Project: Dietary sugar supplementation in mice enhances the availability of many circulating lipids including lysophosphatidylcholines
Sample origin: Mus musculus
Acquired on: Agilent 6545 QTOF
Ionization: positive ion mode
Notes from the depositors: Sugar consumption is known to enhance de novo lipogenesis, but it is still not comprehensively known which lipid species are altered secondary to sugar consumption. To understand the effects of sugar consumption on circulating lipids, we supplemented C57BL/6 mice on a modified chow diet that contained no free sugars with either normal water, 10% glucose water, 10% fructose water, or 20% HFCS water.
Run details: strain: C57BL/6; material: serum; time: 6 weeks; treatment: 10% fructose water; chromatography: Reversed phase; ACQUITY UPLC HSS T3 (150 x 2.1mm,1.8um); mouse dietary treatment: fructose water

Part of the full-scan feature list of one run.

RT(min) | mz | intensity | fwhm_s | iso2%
1.28 | 485.4 | 7.8e3 | 4 | 5
1.28 | 384.8 | 6.7e3 | 3 | -
1.28 | 385.3 | 2.9e3 | 4 | -
1.28 | 162.1 | 2.5e3 | 2 | -
1.29 | 990.4 | 7.5e3 | 4 | 14
1.29 | 973.3 | 6.8e3 | 4 | 11
1.29 | 1149.3 | 5.6e3 | 4 | 13
1.31 | 160.1 | 3.3e4 | 1 | -
1.31 | 205.1 | 6.8e3 | 1 | -
1.31 | 166.1 | 2.8e3 | 4 | -
1.31 | 161.1 | 2.6e3 | 1 | -
1.32 | 258.1 | 2.6e5 | 3 | 1
1.32 | 184.1 | 1.3e4 | 3 | -
1.32 | 202.2 | 6.5e3 | 3 | -
1.32 | 192.2 | 3.3e3 | 2 | -
1.32 | 159.1 | 2.7e3 | 3 | -
1.33 | 162.1 | 7.4e4 | 4 | -
1.33 | 160.1 | 5.7e4 | 4 | -
1.33 | 202.2 | 9.4e3 | 2 | -
1.33 | 316.2 | 5.8e3 | 1 | -
1.35 | 204.1 | 2.3e5 | 4 | 1
1.35 | 174.1 | 3.4e3 | 5 | 25
1.35 | 218.1 | 2.5e3 | 4 | -
1.36 | 166.1 | 4.5e3 | 5 | 15
1.37 | 327.2 | 5.4e3 | 2 | -
1.37 | 652.4 | 3.0e3 | 5 | -
1.38 | 280.1 | 2.7e4 | 2 | -
1.38 | 257.1 | 7.6e3 | 3 | -
1.38 | 221.0 | 4.6e3 | 3 | -
1.38 | 520.3 | 9.8e3 | 3 | -
1.39 | 393.2 | 1.3e4 | 3 | -
1.39 | 564.4 | 7.2e3 | 6 | 7
1.39 | 608.4 | 5.2e3 | 6 | 7
1.40 | 432.3 | 1.5e4 | 7 | -
1.40 | 569.3 | 3.2e3 | 4 | -
1.40 | 235.2 | 2.8e3 | 5 | -
1.41 | 476.3 | 1.3e4 | 6 | 4
1.41 | 481.3 | 7.7e3 | 4 | 5
1.41 | 525.3 | 5.3e3 | 4 | -
1.42 | 393.2 | 1.7e4 | 2 | 3
1.42 | 437.2 | 1.2e4 | 5 | 4
1.42 | 415.3 | 3.0e3 | 7 | -
1.43 | 349.2 | 2.5e4 | 4 | 2
1.43 | 384.8 | 2.9e3 | 3 | -
1.43 | 274.1 | 2.9e3 | 6 | -
1.43 | 433.3 | 2.7e3 | 6 | -
1.44 | 305.2 | 3.0e4 | 4 | 3
1.44 | 316.2 | 2.5e4 | 3 | 5
1.44 | 388.3 | 1.7e4 | 6 | 4
1.44 | 344.2 | 1.4e4 | 6 | 3
1.44 | 371.2 | 6.4e3 | 6 | -
1.45 | 261.1 | 2.5e4 | 3 | 2
1.45 | 217.1 | 1.7e4 | 3 | -
1.45 | 283.2 | 1.7e4 | 4 | 3
1.45 | 327.2 | 1.5e4 | 5 | 3
1.45 | 300.2 | 4.1e3 | 4 | -
1.46 | 239.1 | 8.0e3 | 3 | -
1.46 | 365.2 | 4.3e3 | 3 | 9
1.46 | 321.1 | 3.4e3 | 3 | -
1.46 | 195.1 | 2.7e3 | 4 | -
1.46 | 409.2 | 2.6e3 | 4 | -
1.53 | 599.4 | 3.0e4 | 3 | 5
1.55 | 526.4 | 1.1e4 | 4 | -
1.55 | 165.1 | 4.1e3 | 5 | -
1.56 | 526.9 | 7.1e3 | 3 | -
1.56 | 882.6 | 3.4e3 | 4 | 17
1.57 | 441.8 | 7.9e3 | 5 | -
1.57 | 442.3 | 4.4e3 | 4 | -
1.62 | 430.2 | 7.8e3 | 7 | -
1.68 | 278.2 | 4.9e3 | 8 | -
1.69 | 192.1 | 4.3e3 | 6 | -
1.71 | 226.2 | 3.3e3 | 2 | -
1.72 | 309.2 | 2.9e3 | 8 | -
1.72 | 331.2 | 2.8e3 | 8 | -
1.75 | 226.2 | 6.7e3 | 5 | -
1.81 | 367.3 | 4.0e3 | 6 | -
1.81 | 389.3 | 2.7e3 | 6 | -
1.82 | 171.1 | 4.7e3 | 5 | -
1.82 | 384.3 | 4.0e3 | 6 | -
1.82 | 583.4 | 3.6e3 | 7 | -
1.84 | 451.2 | 2.6e3 | 9 | -
1.88 | 177.0 | 8.7e3 | 299 | -
1.90 | 228.2 | 5.6e3 | 9 | -
1.91 | 159.0 | 3.8e3 | 341 | -
1.92 | 442.3 | 5.2e3 | 7 | 9
1.92 | 489.3 | 3.6e3 | 2 | -
1.93 | 387.2 | 1.0e6 | 2 | -
1.95 | 432.2 | 6.9e3 | 10 | -
1.96 | 426.1 | 3.0e3 | 9 | -
1.96 | 370.2 | 3.9e3 | 7 | -
1.97 | 249.1 | 5.4e3 | 7 | -
1.98 | 387.2 | 1.3e6 | 6 | 3
1.98 | 404.2 | 2.2e5 | 7 | 3
1.98 | 790.4 | 3.8e4 | 6 | 11
1.98 | 409.2 | 2.2e4 | 9 | 4
1.98 | 460.3 | 6.8e3 | 7 | 6
1.98 | 503.3 | 4.0e3 | 6 | -
1.98 | 265.1 | 2.6e3 | 8 | -
1.99 | 474.3 | 1.5e5 | 8 | -
1.99 | 267.1 | 1.4e5 | 7 | 2
1.99 | 431.2 | 3.0e4 | 10 | -
1.99 | 281.1 | 2.0e4 | 7 | 3
1.99 | 488.3 | 2.0e4 | 9 | 6
1.99 | 369.2 | 1.5e4 | 8 | -
1.99 | 425.1 | 1.4e4 | 8 | -
1.99 | 795.3 | 4.2e3 | 6 | -
1.99 | 263.1 | 3.0e3 | 8 | -
2.07 | 500.4 | 4.2e3 | 8 | 8
2.15 | 788.5 | 3.1e3 | 9 | -
2.16 | 274.3 | 3.3e3 | 7 | -
2.17 | 744.5 | 3.0e3 | 9 | 13
2.22 | 700.4 | 2.9e3 | 9 | -
2.25 | 172.2 | 7.2e3 | 5 | -
2.25 | 656.4 | 2.7e3 | 9 | -
2.25 | 558.4 | 2.7e3 | 8 | -
2.30 | 343.3 | 7.2e3 | 6 | -
2.31 | 240.2 | 3.9e3 | 6 | -
2.40 | 226.3 | 2.9e3 | 7 | -
2.44 | 267.1 | 3.0e3 | 8 | -
2.45 | 199.0 | 4.7e3 | 553 | -
2.49 | 387.2 | 1.2e4 | 7 | -
2.50 | 474.3 | 6.3e3 | 7 | -
2.50 | 488.3 | 4.2e3 | 7 | -
2.51 | 237.1 | 5.0e3 | 5 | -
2.51 | 352.9 | 3.2e3 | 199 | -
2.66 | 304.3 | 2.7e3 | 9 | -
2.79 | 369.2 | 4.4e3 | 7 | -
2.80 | 456.3 | 3.7e3 | 7 | -
2.83 | 280.2 | 3.1e3 | 6 | -
2.83 | 219.2 | 2.8e3 | 6 | -
2.84 | 327.1 | 4.8e3 | 7 | -
3.06 | 501.4 | 3.2e3 | 6 | -
3.09 | 542.3 | 3.6e4 | 7 | 5
3.20 | 936.6 | 2.5e3 | 12 | -
3.29 | 468.3 | 2.9e3 | 7 | -
3.30 | 892.5 | 3.7e3 | 11 | 18
3.31 | 518.3 | 9.7e3 | 7 | -
3.35 | 848.5 | 4.8e3 | 10 | 15
3.40 | 804.5 | 4.9e3 | 10 | 15
3.45 | 760.5 | 4.6e3 | 11 | 15
3.46 | 568.3 | 7.1e4 | 7 | 5
3.55 | 716.4 | 4.0e3 | 11 | -
3.58 | 494.3 | 3.5e4 | 9 | 4
3.58 | 672.4 | 3.5e3 | 10 | -
3.61 | 515.4 | 2.5e3 | 18 | -
3.62 | 660.5 | 2.5e3 | 10 | -
3.66 | 544.3 | 9.2e4 | 8 | 4
3.66 | 568.3 | 4.3e5 | 8 | 4
3.66 | 314.3 | 3.8e3 | 10 | -
3.70 | 184.1 | 7.1e3 | 11 | -
3.70 | 616.5 | 3.5e3 | 6 | -
3.72 | 572.4 | 3.8e3 | 4 | -
3.74 | 522.3 | 3.5e3 | 8 | -
3.76 | 520.3 | 1.1e5 | 8 | -
3.77 | 572.4 | 4.0e3 | 5 | -
3.77 | 528.4 | 3.5e3 | 3 | -
3.81 | 528.4 | 5.0e3 | 4 | -
3.85 | 526.3 | 3.4e3 | 8 | -
3.86 | 616.2 | 3.3e4 | 10 | 7
3.89 | 484.4 | 6.7e3 | 9 | -
3.89 | 566.3 | 3.6e3 | 7 | -
3.91 | 544.3 | 6.8e5 | 8 | 4
3.99 | 440.4 | 6.8e3 | 9 | 6
4.04 | 520.3 | 8.0e5 | 7 | 4
4.05 | 542.3 | 5.0e3 | 6 | -
4.06 | 396.3 | 5.8e3 | 8 | 4
4.09 | 502.3 | 2.5e3 | 9 | -
4.14 | 371.2 | 2.5e3 | 7 | -
4.15 | 352.3 | 2.7e3 | 7 | -
4.16 | 335.3 | 3.3e3 | 8 | -
4.17 | 570.4 | 5.6e3 | 7 | -
4.28 | 547.4 | 2.5e3 | 8 | -
4.29 | 232.2 | 4.6e3 | 6 | -
4.30 | 546.4 | 8.2e3 | 8 | -
4.41 | 369.1 | 3.1e3 | 8 | -
4.52 | 496.3 | 5.3e4 | 7 | 4
4.53 | 184.1 | 3.1e3 | 9 | -
4.53 | 722.5 | 2.6e3 | 10 | -
4.63 | 546.4 | 6.6e4 | 7 | 4
4.63 | 369.2 | 3.6e3 | 10 | -
4.63 | 678.5 | 3.3e3 | 10 | 10
4.66 | 576.3 | 4.2e4 | 9 | 6
4.66 | 489.2 | 3.2e4 | 9 | 6
4.66 | 506.3 | 8.1e3 | 9 | -
4.66 | 590.3 | 7.7e3 | 9 | 9
4.66 | 249.1 | 3.4e3 | 9 | -
4.73 | 634.5 | 3.6e3 | 9 | 9
4.73 | 570.4 | 2.6e3 | 8 | -
4.74 | 556.4 | 2.6e3 | 16 | -
4.83 | 590.4 | 3.7e3 | 8 | -
4.86 | 512.4 | 3.0e3 | 14 | -
4.91 | 546.4 | 3.1e3 | 8 | -
4.92 | 468.4 | 2.7e3 | 15 | -
4.92 | 518.3 | 2.7e3 | 7 | -
4.93 | 496.3 | 3.8e5 | 8 | 3
4.94 | 184.1 | 3.1e3 | 9 | -
4.97 | 522.4 | 2.9e4 | 8 | -
5.08 | 282.3 | 4.9e3 | 31 | -
5.13 | 546.4 | 4.0e3 | 8 | -
5.21 | 454.3 | 5.4e3 | 8 | -
